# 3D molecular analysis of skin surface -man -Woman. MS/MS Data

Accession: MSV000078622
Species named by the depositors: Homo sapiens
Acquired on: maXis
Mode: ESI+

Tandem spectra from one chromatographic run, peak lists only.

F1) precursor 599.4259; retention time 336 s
strong (> 30 %): 311.132 / 295.195 / 142.933 / 597.655 / 536.306 / 312.127 / 563.440 / 236.968 / 495.275 / 584.354.

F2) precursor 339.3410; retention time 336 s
medium (10–30 %): 109.026 / 299.161 / 167.082 / 247.164 / 337.193. strong (> 30 %): 337.108 / 307.139 / 308.151 / 278.942 / 301.171.

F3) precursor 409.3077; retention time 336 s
strong (> 30 %): 341.125 / 210.181 / 311.123 / 138.920 / 343.133 / 123.043 / 407.241 / 343.027 / 123.100 / 371.088.

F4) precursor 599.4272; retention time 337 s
strong (> 30 %): 311.125 / 312.128 / 459.236 / 145.015 / 227.224 / 161.037 / 348.188 / 265.134 / 270.864 / 333.844.

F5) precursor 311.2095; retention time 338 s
strong (> 30 %): 142.939 / 214.886 / 281.761 / 228.957 / 297.090 / 296.293 / 160.074 / 295.778 / 308.892 / 277.171.

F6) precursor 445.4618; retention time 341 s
strong (> 30 %): 342.276 / 347.211 / 416.286 / 340.955 / 225.045 / 387.340 / 429.296 / 319.187 / 373.233 / 429.164.

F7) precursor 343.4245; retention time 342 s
medium (10–30 %): 240.238 / 283.083 / 250.866 / 283.278 / 201.069 / 225.111. strong (> 30 %): 282.281 / 326.305 / 255.224 / 341.305.

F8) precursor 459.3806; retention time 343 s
strong (> 30 %): 244.155 / 315.215 / 258.154 / 371.099 / 362.988 / 371.161 / 441.205 / 199.169 / 373.145 / 434.100.

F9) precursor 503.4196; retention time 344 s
strong (> 30 %): 501.036 / 448.149 / 332.766 / 455.122 / 199.175 / 451.335 / 501.263 / 227.923 / 402.791 / 450.119.

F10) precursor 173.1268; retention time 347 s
medium (10–30 %): 130.031. strong (> 30 %): 155.071 / 171.068 / 82.074 / 149.053 / 150.014 / 163.954 / 156.094.

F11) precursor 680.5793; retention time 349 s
strong (> 30 %): 227.199 / 228.205 / 561.872 / 235.146 / 608.640 / 590.899 / 239.141 / 637.367 / 677.401 / 193.134.

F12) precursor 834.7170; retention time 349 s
strong (> 30 %): 261.036 / 569.980 / 832.478 / 741.452 / 833.011 / 807.625 / 768.927 / 832.564 / 685.344 / 790.964.

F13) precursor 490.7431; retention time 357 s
strong (> 30 %): 425.229 / 484.285 / 473.353 / 299.020 / 308.951 / 378.328 / 432.373 / 470.129 / 487.377 / 279.185.

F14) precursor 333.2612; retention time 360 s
medium (10–30 %): 140.022 / 165.857 / 291.159 / 267.153 / 311.113 / 177.064 / 305.948 / 331.203. strong (> 30 %): 253.213 / 254.212.

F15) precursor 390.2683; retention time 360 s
strong (> 30 %): 367.144 / 225.157 / 347.202 / 248.138 / 202.967 / 385.164 / 211.033 / 269.203 / 325.140 / 243.146.

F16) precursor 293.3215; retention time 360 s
medium (10–30 %): 123.113 / 181.089 / 140.105 / 161.133 / 273.868 / 124.113 / 185.914 / 114.888. strong (> 30 %): 160.133 / 273.219.

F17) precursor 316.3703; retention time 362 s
medium (10–30 %): 144.015 / 276.135 / 224.064 / 273.259. strong (> 30 %): 106.087 / 298.274 / 255.231 / 107.088 / 195.105 / 137.118.

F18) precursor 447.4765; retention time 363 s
strong (> 30 %): 445.313 / 331.087 / 378.170 / 428.048 / 445.740 / 363.875 / 246.174 / 245.089 / 408.145 / 426.144.

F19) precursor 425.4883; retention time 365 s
weak (≤ 10 %): 265.252 / 130.834 / 104.010 / 121.117 / 324.324 / 356.847 / 197.863 / 248.207. medium (10–30 %): 323.316. strong (> 30 %): 322.311.

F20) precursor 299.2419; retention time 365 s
medium (10–30 %): 258.029. strong (> 30 %): 283.118 / 297.254 / 257.257 / 180.186 / 277.025 / 258.247 / 277.227 / 295.076 / 165.169.

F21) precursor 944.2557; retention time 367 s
strong (> 30 %): 207.095 / 848.804 / 942.465 / 526.962 / 676.876 / 135.005 / 899.531 / 921.945 / 483.244 / 771.412.

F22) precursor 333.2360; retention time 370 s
medium (10–30 %): 204.921 / 253.894 / 188.866 / 183.127 / 291.156 / 277.187 / 331.293 / 264.742 / 333.234. strong (> 30 %): 294.242.

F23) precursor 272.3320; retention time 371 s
medium (10–30 %): 256.230 / 254.243 / 158.958 / 186.968 / 109.101 / 95.092 / 228.232 / 111.118 / 151.113. strong (> 30 %): 255.228.

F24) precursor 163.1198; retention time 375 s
medium (10–30 %): 128.988 / 150.126. strong (> 30 %): 161.107 / 105.034 / 106.028 / 146.083 / 122.021.

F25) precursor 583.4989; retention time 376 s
strong (> 30 %): 537.999 / 566.613 / 483.659 / 292.202 / 324.857 / 581.868 / 313.955 / 274.141 / 559.319 / 581.284.

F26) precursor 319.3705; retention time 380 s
strong (> 30 %): 151.097 / 317.208 / 153.105 / 317.136 / 277.141 / 279.228 / 160.132 / 133.085 / 152.923 / 301.098.

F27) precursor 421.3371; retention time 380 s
weak (≤ 10 %): 385.721 / 419.390 / 339.674 / 314.784 / 177.885 / 133.101 / 341.162 / 328.980. medium (10–30 %): 342.268. strong (> 30 %): 341.266.

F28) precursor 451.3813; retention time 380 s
strong (> 30 %): 227.198 / 413.139 / 188.101 / 250.057 / 375.223 / 125.092 / 207.060 / 383.248 / 200.088 / 236.081.

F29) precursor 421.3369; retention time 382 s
medium (10–30 %): 383.162 / 311.966 / 227.206 / 365.144 / 401.175 / 211.152 / 264.972. strong (> 30 %): 341.265 / 342.273 / 319.315.

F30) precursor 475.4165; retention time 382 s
strong (> 30 %): 227.201 / 473.276 / 437.177 / 144.008 / 460.750 / 449.700 / 177.115 / 473.324 / 473.767 / 185.103.

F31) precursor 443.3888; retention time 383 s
weak (≤ 10 %): 133.085 / 409.244 / 177.112 / 365.315 / 195.123 / 391.184 / 176.133 / 221.155. strong (> 30 %): 363.311 / 364.312.

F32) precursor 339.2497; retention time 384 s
strong (> 30 %): 142.938 / 336.864 / 196.092 / 277.147 / 337.102 / 197.069 / 324.337 / 301.139 / 313.162 / 252.065.

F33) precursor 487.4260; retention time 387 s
weak (≤ 10 %): 405.046. medium (10–30 %): 257.250 / 453.363 / 485.799 / 111.055 / 158.971 / 241.161. strong (> 30 %): 407.337 / 239.145 / 408.336.

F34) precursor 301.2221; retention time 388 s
strong (> 30 %): 203.855 / 173.075 / 177.111 / 278.212 / 191.000 / 257.946 / 298.893 / 247.168 / 146.993 / 281.047.

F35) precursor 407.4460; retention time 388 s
strong (> 30 %): 239.144 / 177.114 / 257.250 / 223.077 / 382.115 / 133.090 / 134.997 / 393.387 / 240.149 / 323.231.

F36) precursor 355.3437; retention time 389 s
strong (> 30 %): 353.354 / 129.074 / 207.000 / 313.303 / 332.062 / 229.159 / 187.066 / 314.297 / 299.161 / 317.210.

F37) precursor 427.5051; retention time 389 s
weak (≤ 10 %): 170.104 / 381.182 / 309.278 / 144.082 / 367.181 / 127.946 / 326.337 / 345.275. medium (10–30 %): 325.328. strong (> 30 %): 324.326.

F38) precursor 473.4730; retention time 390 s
strong (> 30 %): 470.397 / 221.137 / 357.866 / 470.933 / 194.117 / 341.217 / 387.678 / 158.104 / 305.151 / 471.174.

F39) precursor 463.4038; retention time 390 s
strong (> 30 %): 385.294 / 251.156 / 425.726 / 253.147 / 281.133 / 181.105 / 235.858 / 450.739 / 374.122 / 124.897.

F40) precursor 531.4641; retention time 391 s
medium (10–30 %): 371.333 / 189.047 / 133.089 / 259.854 / 262.127 / 327.837 / 177.111. strong (> 30 %): 451.363 / 452.364 / 283.178.

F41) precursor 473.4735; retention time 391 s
strong (> 30 %): 457.238 / 265.163 / 431.178 / 385.006 / 246.165 / 441.264 / 471.273 / 263.058 / 343.153 / 451.047.

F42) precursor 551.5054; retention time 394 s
strong (> 30 %): 465.247 / 283.266 / 544.925 / 479.258 / 124.078 / 155.062 / 359.226 / 529.985 / 127.035 / 499.727.

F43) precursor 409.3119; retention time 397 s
strong (> 30 %): 327.136 / 387.133 / 387.098 / 215.257 / 116.152 / 204.959 / 184.063 / 155.087 / 341.228 / 366.911.

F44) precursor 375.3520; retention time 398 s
strong (> 30 %): 288.919 / 316.909 / 373.349 / 348.318 / 133.085 / 335.114 / 200.241 / 357.249 / 341.213 / 353.169.

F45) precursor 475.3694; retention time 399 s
strong (> 30 %): 164.079 / 424.331 / 378.224 / 424.270 / 135.006 / 387.889 / 351.205 / 430.902 / 373.726 / 280.967.

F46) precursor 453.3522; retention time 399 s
strong (> 30 %): 413.260 / 247.168 / 402.259 / 215.143 / 135.006 / 430.774 / 413.798 / 328.713 / 249.048 / 383.174.

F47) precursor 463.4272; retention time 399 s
strong (> 30 %): 461.327 / 303.139 / 426.363 / 330.194 / 260.936 / 345.246 / 405.936 / 417.291 / 398.894 / 392.925.

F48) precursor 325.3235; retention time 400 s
strong (> 30 %): 285.275 / 165.059 / 281.123 / 272.077 / 305.145 / 316.177 / 323.258 / 303.281 / 122.076 / 267.267.

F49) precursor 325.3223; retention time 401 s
strong (> 30 %): 285.281 / 267.267 / 227.041 / 125.133 / 265.264 / 323.259 / 265.206 / 267.176 / 304.797 / 267.199.

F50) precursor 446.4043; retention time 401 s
strong (> 30 %): 443.330 / 444.314 / 304.884 / 443.277 / 227.098 / 311.928 / 283.115 / 135.006 / 436.301 / 121.108.

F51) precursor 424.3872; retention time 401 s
strong (> 30 %): 385.311 / 285.164 / 413.277 / 161.088 / 349.277 / 230.031 / 254.989 / 422.113 / 352.105 / 180.060.

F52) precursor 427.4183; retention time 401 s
strong (> 30 %): 424.771 / 425.369 / 425.773 / 368.410 / 425.804 / 425.271 / 412.270 / 342.129 / 410.350 / 237.953.

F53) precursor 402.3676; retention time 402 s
strong (> 30 %): 399.993 / 343.677 / 163.058 / 358.898 / 227.206 / 399.322 / 367.135 / 294.981 / 210.967 / 358.996.

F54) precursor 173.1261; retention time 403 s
strong (> 30 %): 171.131 / 133.012 / 107.969 / 171.063 / 158.122.

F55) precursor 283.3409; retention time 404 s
strong (> 30 %): 181.162 / 101.056 / 187.167 / 205.104 / 107.967 / 133.085 / 267.088 / 121.104 / 159.139 / 164.147.

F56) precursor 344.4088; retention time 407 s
strong (> 30 %): 106.090 / 115.964 / 326.306 / 233.092 / 342.274 / 282.326 / 159.969 / 326.189 / 325.173 / 165.056.

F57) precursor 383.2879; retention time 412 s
strong (> 30 %): 343.219 / 341.210 / 348.771 / 346.175 / 86.091 / 300.674 / 343.275 / 274.240 / 373.784 / 350.993.

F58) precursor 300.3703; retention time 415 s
strong (> 30 %): 238.800 / 255.190 / 211.155 / 229.087 / 283.261 / 283.728 / 257.247 / 191.930 / 215.087 / 155.104.

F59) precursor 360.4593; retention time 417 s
strong (> 30 %): 268.297 / 279.694 / 183.084 / 268.329 / 358.359 / 342.203 / 217.194 / 318.885 / 281.123 / 315.192.

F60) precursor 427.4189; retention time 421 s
strong (> 30 %): 356.257 / 424.770 / 347.360 / 233.064 / 311.292 / 134.997 / 418.430 / 353.981 / 402.699 / 154.095.
